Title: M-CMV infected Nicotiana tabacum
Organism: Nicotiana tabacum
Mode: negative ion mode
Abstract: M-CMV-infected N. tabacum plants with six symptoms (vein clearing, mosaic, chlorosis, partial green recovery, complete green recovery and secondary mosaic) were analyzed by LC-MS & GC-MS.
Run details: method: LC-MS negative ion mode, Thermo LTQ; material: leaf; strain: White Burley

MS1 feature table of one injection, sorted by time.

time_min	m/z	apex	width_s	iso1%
5.22	231.1	1.0e3	20	-
5.22	388.6	1.0e3	4	-
5.22	804.5	9.7e2	7	-
5.22	419.3	8.9e2	3	-
5.22	491.3	8.3e2	4	-
5.22	931.5	8.3e2	5	-
5.22	495.4	6.9e2	3	-
5.22	632.5	3.2e3	3	-
5.22	871.3	1.8e3	4	-
5.22	289.2	1.3e3	2	-
5.22	890.3	1.1e3	9	-
5.22	326.3	1.0e3	12	-
5.23	726.8	1.3e3	3	-
5.23	402.3	1.2e3	7	-
5.23	930.8	9.9e2	6	-
5.23	240.2	9.9e2	20	-
5.23	780.3	9.8e2	9	72
5.23	856.4	7.1e2	5	-
5.24	683.8	3.2e3	2	-
5.24	805.4	2.8e3	5	-
5.24	726.4	2.6e3	3	-
5.24	391.4	2.0e3	3	-
5.24	661.4	1.4e3	4	-
5.24	815.4	1.3e3	4	-
5.24	362.4	1.2e3	17	-
5.24	538.3	1.2e3	3	-
5.24	665.5	1.0e3	6	-
5.24	703.4	9.4e2	3	-
5.24	208.1	8.8e2	25	-
5.24	955.8	7.7e2	4	-
5.25	596.6	4.6e3	2	-
5.25	643.2	4.3e3	2	-
5.25	657.3	4.0e3	3	-
5.25	667.3	2.8e3	2	-
5.25	270.3	2.4e3	7	-
5.25	369.4	2.4e3	4	-
5.25	695.6	2.0e3	6	-
5.25	675.4	1.5e3	2	-
5.25	941.7	1.4e3	7	-
5.25	850.4	1.1e3	7	-
5.25	698.7	3.4e3	3	-
5.25	372.7	2.4e3	4	-
5.25	220.3	9.5e2	8	-
5.25	176.1	7.3e2	5	-
5.25	202.1	7.1e2	12	-
5.26	114.0	3.8e3	181	-
5.26	592.6	2.6e3	3	-
5.26	529.4	1.3e3	4	-
5.26	465.4	1.2e3	6	-
5.26	930.1	1.2e3	3	-
5.27	144.2	4.4e3	10	-
5.27	384.7	2.3e3	3	-
5.27	611.4	1.8e3	3	-
5.27	652.7	1.4e3	7	-
5.27	591.4	7.8e2	5	-
5.28	861.6	4.8e3	4	-
5.28	674.9	3.1e3	4	-
5.28	624.8	2.7e3	2	-
5.28	508.8	1.4e3	4	-
5.28	504.9	1.1e3	3	-
5.28	782.8	1.0e3	8	-
5.28	421.4	8.4e2	2	-
5.28	807.3	8.2e2	5	-
5.28	420.6	8.1e2	3	-
5.28	870.5	2.3e3	4	-
5.28	268.6	1.7e3	2	-
5.28	822.3	1.2e3	7	78
5.28	440.7	9.9e2	3	-
5.29	846.3	4.2e3	7	-
5.29	383.3	3.8e3	5	-
5.29	662.1	3.7e3	4	-
5.29	181.1	2.5e3	61	-
5.29	726.0	2.1e3	3	-
5.29	537.0	1.4e3	3	-
5.29	793.9	1.3e3	5	-
5.29	275.3	1.1e3	7	-
5.29	493.3	1.0e3	6	-
5.30	243.2	5.0e3	13	-
5.30	675.2	4.1e3	3	50
5.30	349.3	3.6e3	3	-
5.30	932.0	2.6e3	2	-
5.30	808.7	2.5e3	5	-
5.30	709.2	2.0e3	1	-
5.30	960.9	2.0e3	3	-
5.30	244.3	1.7e3	3	-
5.30	419.4	1.0e3	5	-
5.30	945.9	9.4e2	3	-
5.30	210.2	9.4e2	4	-
5.30	923.1	9.3e2	7	-
5.31	358.4	5.5e3	3	-
5.31	113.0	5.2e3	34	-
5.31	352.5	4.8e3	2	-
5.31	320.7	4.0e3	4	-
5.31	697.9	3.9e3	2	-
5.31	397.3	3.4e3	6	-
5.31	711.5	2.9e3	5	-
5.31	380.9	2.8e3	3	-
5.31	401.1	2.7e3	7	-
5.31	966.5	2.4e3	2	-
5.31	912.7	2.2e3	3	-
5.31	651.0	2.1e3	3	-
5.31	941.1	2.0e3	3	-
5.31	598.9	1.8e3	3	-
5.31	696.6	1.8e3	5	-
5.31	513.4	1.8e3	5	38
5.31	416.3	1.5e3	11	-
5.31	607.4	1.0e3	3	-
5.31	758.4	7.6e2	3	-
5.32	704.9	4.9e3	1	33
5.32	674.4	2.5e3	3	-
5.32	408.6	1.3e3	3	-
5.32	804.3	1.3e3	5	-
5.32	968.3	1.2e3	2	-
5.32	549.5	1.1e3	3	-
5.32	628.7	9.3e2	5	-
5.32	685.6	7.7e2	4	-
5.32	398.7	3.7e3	3	43
5.32	526.5	2.4e3	2	34
5.32	238.7	2.2e3	3	-
5.32	889.3	1.9e3	5	-
5.32	383.6	1.2e3	6	-
5.33	268.2	2.2e3	3	-
5.33	237.2	2.1e3	6	-
5.33	391.7	2.1e3	3	-
5.33	207.2	2.1e3	10	-
5.33	371.3	1.9e3	6	-
5.33	769.6	1.3e3	6	-
5.33	545.5	1.2e3	3	-
5.34	620.2	5.3e3	4	-
5.34	674.8	3.9e3	2	-
5.34	125.0	3.1e3	75	-
5.34	306.4	3.0e3	4	-
5.34	857.4	2.2e3	5	-
5.34	836.1	1.8e3	4	-
5.34	806.4	1.8e3	12	-
5.34	108.0	1.5e3	12	-
5.34	247.2	1.3e3	4	-
5.34	944.7	1.2e3	4	-
5.34	654.7	1.2e3	4	-
5.34	573.3	4.7e3	8	-
5.34	722.7	3.4e3	7	-
5.34	175.1	2.9e3	9	-
5.34	485.5	2.1e3	4	-
5.34	280.5	2.1e3	6	-
5.34	899.6	1.9e3	2	-
5.34	431.2	1.3e3	12	-
5.34	585.5	1.1e3	7	-
5.34	745.6	1.0e3	2	-
5.34	441.5	9.4e2	4	-
5.35	705.0	4.8e3	3	-
5.35	305.3	3.5e3	3	-
5.35	160.4	3.3e3	3	-
5.35	844.6	2.6e3	5	-
5.36	324.4	1.4e3	3	-
5.36	697.5	1.0e3	3	-
5.37	868.9	4.6e3	1	-
5.37	990.1	4.6e3	2	-
5.37	656.3	4.6e3	5	-
5.37	407.2	3.7e3	2	-
5.37	756.9	3.5e3	3	-
5.37	364.8	2.4e3	2	-
5.37	357.1	2.2e3	4	-
5.37	513.4	1.9e3	3	-
5.37	714.6	1.8e3	4	-
5.37	666.9	1.7e3	7	-
5.37	713.6	1.6e3	5	-
5.37	512.5	1.6e3	5	-
5.37	574.3	1.5e3	6	-
5.37	904.5	1.4e3	3	-
5.37	757.7	3.4e3	3	-
5.37	715.1	3.0e3	4	-
5.37	370.7	2.9e3	3	-
5.37	577.5	2.8e3	3	54
5.37	915.5	2.7e3	13	-
5.37	787.7	2.7e3	7	-
5.37	788.8	2.3e3	4	-
5.37	409.4	2.2e3	6	-
5.37	457.0	2.1e3	4	-
5.37	563.6	1.5e3	4	-
5.37	687.3	1.3e3	7	-
5.37	436.6	1.3e3	4	-
5.37	933.2	9.4e2	3	-
5.38	506.6	5.3e3	2	-
5.38	481.5	4.3e3	3	49
5.38	144.1	2.9e3	6	-
5.38	775.8	1.9e3	4	-
5.38	751.5	1.7e3	3	-
5.38	910.4	1.2e3	8	-
5.38	427.3	9.7e2	4	-
5.39	421.4	5.1e3	4	-
5.39	724.6	1.9e3	7	-
5.39	771.7	1.9e3	4	-
5.39	479.6	1.2e3	4	-
5.39	794.5	1.2e3	3	-
5.39	275.3	1.1e3	3	-
5.39	631.4	1.0e3	3	-
5.39	955.8	7.8e2	3	-
5.40	627.6	2.4e3	4	-
5.40	160.1	1.8e3	11	-
5.40	615.6	1.3e3	6	-
